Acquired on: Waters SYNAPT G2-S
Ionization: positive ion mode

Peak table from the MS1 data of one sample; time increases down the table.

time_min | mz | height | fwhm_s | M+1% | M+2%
4.50 | 217.086 | 1.8e3 | 33 | - | -
4.50 | 235.097 | 1.8e3 | 40 | - | -
4.50 | 109.102 | 1.8e3 | 20 | - | -
4.50 | 213.127 | 1.6e3 | 20 | - | -
4.50 | 171.117 | 1.6e3 | 28 | - | -
4.50 | 175.148 | 1.5e3 | 25 | - | -
4.50 | 226.144 | 1.5e3 | 17 | - | -
4.50 | 145.065 | 1.5e3 | 20 | - | -
4.50 | 151.112 | 1.5e3 | 17 | - | -
4.50 | 141.070 | 1.4e3 | 20 | - | -
4.50 | 173.097 | 1.4e3 | 28 | - | -
4.50 | 207.138 | 1.4e3 | 37 | - | -
4.50 | 199.112 | 1.4e3 | 48 | - | -
4.50 | 187.075 | 1.4e3 | 28 | - | -
4.50 | 179.107 | 1.3e3 | 17 | - | -
4.50 | 115.055 | 1.3e3 | 20 | - | -
4.50 | 169.101 | 1.3e3 | 17 | - | -
4.50 | 281.137 | 1.3e3 | 28 | - | -
4.50 | 237.148 | 1.2e3 | 25 | - | -
4.50 | 325.162 | 1.2e3 | 17 | - | -
4.50 | 155.086 | 1.1e3 | 37 | - | -
4.50 | 203.143 | 1.1e3 | 32 | - | -
4.50 | 123.044 | 1.1e3 | 33 | - | -
4.50 | 339.178 | 1.0e3 | 37 | - | -
4.50 | 435.198 | 8.5e2 | 28 | - | -
4.50 | 209.082 | 5.3e2 | 33 | - | -
4.55 | 147.117 | 3.7e3 | 17 | - | -
4.55 | 294.170 | 3.3e3 | 20 | - | -
4.55 | 207.105 | 2.4e3 | 48 | - | -
4.55 | 175.112 | 2.2e3 | 17 | - | -
4.55 | 135.081 | 2.1e3 | 17 | - | -
4.55 | 157.101 | 2.0e3 | 17 | - | -
4.55 | 189.092 | 1.9e3 | 21 | - | -
4.55 | 287.203 | 1.9e3 | 17 | - | -
4.55 | 163.076 | 1.8e3 | 17 | - | -
4.55 | 181.123 | 1.5e3 | 25 | - | -
4.55 | 203.070 | 1.1e3 | 25 | - | -
4.55 | 353.158 | 1.0e3 | 40 | - | -
4.55 | 311.089 | 9.9e2 | 20 | - | -
4.55 | 399.200 | 5.4e2 | 43 | - | -
4.55 | 331.116 | 4.7e2 | 48 | - | -
4.63 | 409.147 | 3.1e3 | 45 | 18 | -
4.63 | 211.132 | 2.8e3 | 28 | - | -
4.63 | 427.195 | 2.4e3 | 21 | - | -
4.63 | 137.060 | 1.8e3 | 17 | - | -
4.63 | 117.935 | 1.1e3 | 141 | - | -
4.63 | 142.967 | 9.6e2 | 186 | - | -
4.63 | 273.106 | 8.6e2 | 24 | - | -
4.63 | 191.071 | 4.5e2 | 52 | - | -
4.69 | 371.168 | 3.7e3 | 33 | - | -
4.69 | 505.239 | 2.3e3 | 35 | - | -
4.69 | 354.228 | 2.0e3 | 17 | - | -
4.69 | 220.138 | 9.0e2 | 17 | - | -
4.69 | 181.933 | 4.2e2 | 116 | - | -
4.77 | 392.136 | 3.5e3 | 40 | - | -
4.77 | 285.185 | 3.4e3 | 20 | - | -
4.77 | 147.081 | 2.9e3 | 15 | - | -
4.77 | 364.060 | 1.9e3 | 17 | - | -
4.77 | 292.076 | 1.6e3 | 20 | - | -
4.77 | 284.071 | 1.6e3 | 20 | - | -
4.77 | 467.187 | 1.3e3 | 28 | 28 | -
4.77 | 266.060 | 1.0e3 | 28 | - | -
4.77 | 415.146 | 7.5e2 | 32 | - | -
4.77 | 309.100 | 4.1e2 | 20 | - | -
4.83 | 457.203 | 2.8e3 | 28 | - | -
4.83 | 133.066 | 2.1e3 | 16 | - | -
4.83 | 223.169 | 1.9e3 | 28 | - | -
4.83 | 279.122 | 1.2e3 | 12 | - | -
4.83 | 120.081 | 9.1e2 | 28 | - | -
4.83 | 247.096 | 5.9e2 | 15 | - | -
4.83 | 110.009 | 3.7e2 | 51 | - | -
4.89 | 231.102 | 2.3e3 | 16 | - | -
4.89 | 191.143 | 1.5e3 | 28 | - | -
4.89 | 356.242 | 9.8e2 | 48 | - | -
4.89 | 192.949 | 6.7e2 | 71 | - | -
4.89 | 401.175 | 2.7e2 | 28 | - | -
4.97 | 283.166 | 1.7e3 | 21 | - | -
4.97 | 433.145 | 1.5e3 | 25 | - | -
4.97 | 237.110 | 1.3e3 | 28 | - | -
4.97 | 303.195 | 1.1e3 | 15 | - | -
4.97 | 159.957 | 8.5e2 | 198 | - | -
4.97 | 144.993 | 8.4e2 | 108 | - | -
4.97 | 114.972 | 7.4e2 | 153 | - | -
4.97 | 545.286 | 3.9e2 | 32 | - | -
4.97 | 261.129 | 3.3e2 | 40 | - | -
4.97 | 286.920 | 2.9e2 | 36 | - | -
5.02 | 413.142 | 2.0e3 | 13 | - | -
5.02 | 373.147 | 1.7e3 | 25 | - | -
5.02 | 281.173 | 1.1e3 | 23 | - | -
5.02 | 181.072 | 4.9e2 | 76 | - | -
5.02 | 297.135 | 4.8e2 | 36 | - | -
5.02 | 220.112 | 3.8e2 | 49 | - | -
5.02 | 116.951 | 3.4e2 | 53 | - | -
5.10 | 283.087 | 3.2e3 | 21 | - | -
5.10 | 151.076 | 3.2e3 | 21 | - | -
5.10 | 461.106 | 2.8e3 | 28 | - | -
5.10 | 199.021 | 2.6e3 | 20 | - | -
5.10 | 233.075 | 2.1e3 | 8 | - | -
5.10 | 227.129 | 2.1e3 | 20 | - | -
5.10 | 289.103 | 2.0e3 | 53 | - | -
5.10 | 251.165 | 1.5e3 | 25 | - | -
5.10 | 443.096 | 1.4e3 | 21 | - | -
5.10 | 411.196 | 1.1e3 | 40 | - | -
5.10 | 465.171 | 7.2e2 | 21 | - | -
5.10 | 295.155 | 4.8e2 | 36 | - | -
5.16 | 297.166 | 3.5e3 | 25 | - | -
5.16 | 265.143 | 2.4e3 | 16 | - | -
5.16 | 112.956 | 1.0e3 | 136 | - | -
5.16 | 181.087 | 9.6e2 | 33 | - | -
5.16 | 167.917 | 8.2e2 | 61 | - | -
5.16 | 411.234 | 6.3e2 | 25 | - | -
5.16 | 469.171 | 4.4e2 | 21 | - | -
5.16 | 124.956 | 3.6e2 | 64 | - | -
5.16 | 269.909 | 2.5e2 | 36 | - | -
5.16 | 429.240 | 2.1e2 | 31 | - | -
5.24 | 385.145 | 2.3e3 | 28 | - | -
5.24 | 360.238 | 2.2e3 | 12 | - | -
5.24 | 268.910 | 1.6e3 | 68 | - | -
5.24 | 126.972 | 1.1e3 | 215 | - | -
5.24 | 151.923 | 1.0e3 | 178 | - | -
5.24 | 245.894 | 9.0e2 | 56 | - | -
5.24 | 191.941 | 6.6e2 | 113 | - | -
5.24 | 237.935 | 5.0e2 | 40 | - | -
5.24 | 291.157 | 3.2e2 | 40 | - | -
5.24 | 179.064 | 2.8e2 | 43 | - | -
5.30 | 446.141 | 3.5e3 | 16 | - | -
5.30 | 218.928 | 1.1e3 | 145 | - | -
5.30 | 103.055 | 8.5e2 | 25 | - | -
5.30 | 130.967 | 8.5e2 | 182 | - | -
5.30 | 193.158 | 6.1e2 | 28 | - | -
5.30 | 209.939 | 6.1e2 | 76 | - | -
5.30 | 250.900 | 5.4e2 | 158 | - | -
5.30 | 196.912 | 5.3e2 | 51 | - | -
5.30 | 214.919 | 4.6e2 | 51 | - | -
5.30 | 209.927 | 4.3e2 | 33 | - | -
5.30 | 156.043 | 3.9e2 | 76 | - | -
5.30 | 117.960 | 3.9e2 | 61 | - | -
5.30 | 116.975 | 3.8e2 | 76 | - | -
5.30 | 309.936 | 3.1e2 | 40 | - | -
5.35 | 137.988 | 3.1e3 | 122 | - | -
5.35 | 180.103 | 1.9e3 | 15 | - | -
5.35 | 161.097 | 1.8e3 | 15 | - | -
5.35 | 190.933 | 1.7e3 | 181 | - | -
5.35 | 208.944 | 8.4e2 | 133 | - | -
5.35 | 303.120 | 3.1e2 | 36 | - | -
5.43 | 235.170 | 2.7e3 | 20 | - | -
5.43 | 433.182 | 1.8e3 | 28 | - | -
5.43 | 217.158 | 1.7e3 | 20 | - | -
5.43 | 370.221 | 1.3e3 | 16 | - | -
5.43 | 236.939 | 1.2e3 | 121 | - | -
5.43 | 210.034 | 5.6e2 | 49 | - | -
5.43 | 469.203 | 4.6e2 | 23 | - | -
5.43 | 247.892 | 2.9e2 | 31 | - | -
5.49 | 113.964 | 2.7e3 | 244 | - | -
5.49 | 239.059 | 1.9e3 | 25 | - | -
5.49 | 245.077 | 1.7e3 | 21 | - | -
5.49 | 254.024 | 1.3e3 | 28 | - | -
5.49 | 144.993 | 8.3e2 | 25 | - | -
5.49 | 223.907 | 7.9e2 | 141 | - | -
5.49 | 331.212 | 4.3e2 | 21 | - | -
5.49 | 184.885 | 4.1e2 | 28 | - | -
5.57 | 203.107 | 3.6e3 | 16 | - | -
5.57 | 316.211 | 1.8e3 | 32 | 35 | -
5.57 | 137.060 | 1.6e3 | 23 | - | -
5.57 | 385.149 | 1.1e3 | 16 | 28 | -
5.57 | 174.127 | 3.3e2 | 28 | - | -
5.63 | 297.167 | 3.3e3 | 25 | - | -
5.63 | 133.065 | 1.5e3 | 44 | - | -
5.63 | 239.164 | 4.9e2 | 33 | - | -
5.71 | 401.176 | 1.0e3 | 45 | - | -
5.71 | 247.096 | 8.4e2 | 24 | - | -
5.71 | 410.149 | 8.0e2 | 25 | - | -
5.71 | 131.951 | 5.5e2 | 116 | - | -
5.71 | 199.180 | 4.1e2 | 43 | - | -
5.77 | 409.181 | 2.7e3 | 24 | - | -
5.77 | 303.170 | 1.4e3 | 29 | - | -
5.82 | 211.132 | 1.5e3 | 40 | - | -
5.82 | 171.080 | 1.3e3 | 37 | - | -
5.82 | 479.151 | 1.3e3 | 25 | - | -
5.82 | 429.168 | 1.1e3 | 12 | - | -
5.90 | 125.097 | 3.3e3 | 17 | - | -
5.90 | 307.162 | 3.0e3 | 15 | - | -
5.90 | 203.107 | 2.5e3 | 20 | - | -
5.90 | 231.101 | 2.4e3 | 15 | - | -
5.90 | 223.132 | 1.8e3 | 25 | - | -
5.90 | 239.090 | 1.5e3 | 32 | - | -
5.90 | 289.103 | 1.2e3 | 36 | - | -
5.90 | 360.181 | 8.6e2 | 33 | - | -
5.96 | 301.076 | 9.2e2 | 41 | - | -
6.04 | 293.172 | 3.3e3 | 29 | - | -
6.04 | 247.132 | 3.1e3 | 22 | - | -
6.04 | 229.122 | 2.7e3 | 17 | - | -
6.04 | 180.102 | 2.6e3 | 41 | - | -
6.04 | 341.120 | 2.6e3 | 42 | - | -
6.04 | 352.211 | 2.1e3 | 29 | - | -
6.04 | 283.151 | 2.1e3 | 12 | - | -
6.04 | 281.138 | 1.6e3 | 25 | - | -
6.04 | 205.122 | 1.6e3 | 83 | - | -
6.04 | 236.168 | 1.3e3 | 41 | - | -
6.04 | 279.120 | 7.2e2 | 24 | - | -
